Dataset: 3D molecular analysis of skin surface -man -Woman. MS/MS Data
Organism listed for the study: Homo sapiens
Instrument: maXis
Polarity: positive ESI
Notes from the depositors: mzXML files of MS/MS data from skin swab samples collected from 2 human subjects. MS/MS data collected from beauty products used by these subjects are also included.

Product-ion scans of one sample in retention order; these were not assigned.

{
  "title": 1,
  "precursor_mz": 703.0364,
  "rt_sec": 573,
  "peak_mz": [158.968, 226.950, 227.956, 297.029, 362.928, 430.914, 566.888, 567.915, 634.872, 646.424, 669.466, 669.958, 670.471, 671.574, 699.532, 701.384, 701.490, 703.026],
  "intensity": [124, 999, 237, 112, 241, 280, 399, 122, 172, 131, 227, 189, 115, 124, 179, 129, 115, 120]
}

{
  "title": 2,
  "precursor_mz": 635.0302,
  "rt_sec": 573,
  "peak_mz": [77.960, 90.975, 226.953, 242.923, 301.097, 362.923, 430.734, 430.913, 498.901, 540.388, 566.884, 632.042, 632.162, 632.402, 632.436, 632.843, 633.410, 633.443],
  "intensity": [156, 232, 999, 150, 141, 300, 150, 447, 608, 150, 173, 144, 179, 162, 320, 141, 182, 288]
}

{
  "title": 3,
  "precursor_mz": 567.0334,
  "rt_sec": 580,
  "peak_mz": [184.891, 185.977, 226.951, 227.961, 294.935, 295.943, 362.925, 363.937, 429.321, 430.916, 430.984, 473.328, 498.893, 510.241, 525.271, 530.381, 538.422, 565.415],
  "intensity": [163, 125, 999, 117, 376, 137, 417, 140, 134, 309, 128, 119, 114, 105, 102, 128, 105, 166]
}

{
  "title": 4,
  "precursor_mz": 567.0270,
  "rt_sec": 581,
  "peak_mz": [121.996, 158.963, 226.952, 227.949, 259.912, 288.156, 294.937, 362.928, 397.736, 412.307, 430.913, 431.922, 432.917, 502.357, 530.868, 564.424, 565.335, 565.441],
  "intensity": [214, 262, 604, 169, 201, 161, 222, 560, 185, 197, 999, 161, 230, 185, 165, 298, 270, 210]
}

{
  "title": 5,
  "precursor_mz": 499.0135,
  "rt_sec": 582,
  "peak_mz": [116.049, 136.178, 158.959, 201.051, 211.996, 226.952, 228.954, 294.941, 295.936, 295.970, 362.923, 411.176, 449.921, 463.768, 473.576, 497.260, 497.300, 497.417],
  "intensity": [78, 100, 100, 88, 88, 999, 88, 152, 88, 86, 248, 94, 84, 104, 92, 94, 80, 90]
}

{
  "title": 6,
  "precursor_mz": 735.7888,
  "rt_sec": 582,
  "peak_mz": [81.903, 177.059, 226.948, 265.958, 294.933, 341.352, 362.922, 385.213, 461.918, 481.358, 583.893, 641.167, 698.496, 698.979, 703.410, 720.724, 721.028, 732.717],
  "intensity": [613, 546, 999, 613, 586, 653, 519, 519, 560, 613, 640, 533, 519, 613, 812, 812, 679, 546]
}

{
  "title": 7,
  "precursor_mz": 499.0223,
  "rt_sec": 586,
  "peak_mz": [122.991, 158.963, 213.066, 226.752, 226.952, 227.115, 293.951, 294.942, 303.896, 320.303, 362.929, 430.176, 430.905, 458.947, 496.311, 496.391, 497.225, 497.397],
  "intensity": [64, 114, 71, 50, 999, 40, 59, 60, 49, 53, 191, 57, 57, 53, 45, 56, 93, 42]
}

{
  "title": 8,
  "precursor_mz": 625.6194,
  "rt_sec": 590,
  "peak_mz": [148.959, 226.944, 227.952, 265.955, 270.966, 276.212, 362.949, 385.362, 405.131, 420.903, 559.447, 561.390, 589.348, 599.355, 600.398, 621.898, 622.454, 623.005],
  "intensity": [697, 670, 565, 591, 999, 697, 644, 565, 763, 539, 579, 605, 552, 631, 618, 552, 683, 736]
}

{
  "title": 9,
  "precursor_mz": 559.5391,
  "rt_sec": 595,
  "peak_mz": [135.004, 150.981, 158.961, 212.022, 282.283, 352.893, 361.113, 405.371, 414.819, 421.925, 422.109, 491.949, 500.054, 523.377, 524.479, 540.183, 542.350, 555.101],
  "intensity": [700, 716, 626, 596, 656, 626, 611, 924, 790, 626, 671, 999, 611, 700, 745, 730, 730, 686]
}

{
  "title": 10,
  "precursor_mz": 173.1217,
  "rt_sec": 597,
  "peak_mz": [102.116, 127.950, 133.085, 145.087, 148.978, 151.160, 152.983, 159.094, 159.154, 162.047, 163.957],
  "intensity": [694, 728, 999, 660, 779, 643, 643, 745, 237, 457, 576]
}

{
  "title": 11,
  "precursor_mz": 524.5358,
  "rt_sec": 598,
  "peak_mz": [129.984, 181.948, 226.953, 259.079, 270.975, 273.263, 299.941, 388.851, 393.024, 401.957, 428.914, 455.093, 460.902, 521.267, 522.026, 522.264, 522.327, 522.599],
  "intensity": [219, 174, 264, 268, 214, 264, 224, 219, 238, 179, 264, 224, 184, 184, 268, 258, 273, 999]
}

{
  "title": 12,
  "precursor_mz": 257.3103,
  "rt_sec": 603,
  "peak_mz": [121.097, 131.109, 143.939, 146.001, 165.200, 173.150, 202.867, 213.889, 222.895, 224.141, 226.154, 237.219, 238.222, 247.180, 255.180, 255.237],
  "intensity": [799, 472, 454, 509, 236, 999, 617, 654, 654, 945, 781, 545, 799, 272, 744, 599]
}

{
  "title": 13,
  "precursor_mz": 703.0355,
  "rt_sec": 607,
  "peak_mz": [143.147, 158.965, 226.952, 234.015, 294.939, 362.926, 363.938, 383.302, 430.914, 455.009, 463.263, 489.958, 498.903, 566.904, 633.468, 634.861, 687.356, 699.995],
  "intensity": [152, 378, 486, 179, 233, 503, 159, 159, 999, 179, 142, 169, 358, 159, 175, 175, 223, 189]
}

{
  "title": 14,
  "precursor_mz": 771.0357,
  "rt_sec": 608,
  "peak_mz": [129.988, 158.964, 201.960, 226.951, 240.087, 294.944, 362.929, 394.200, 401.953, 430.904, 431.907, 481.170, 498.899, 566.887, 634.873, 636.952, 702.848, 748.544],
  "intensity": [180, 195, 222, 921, 215, 195, 281, 187, 176, 644, 222, 203, 999, 468, 347, 187, 195, 183]
}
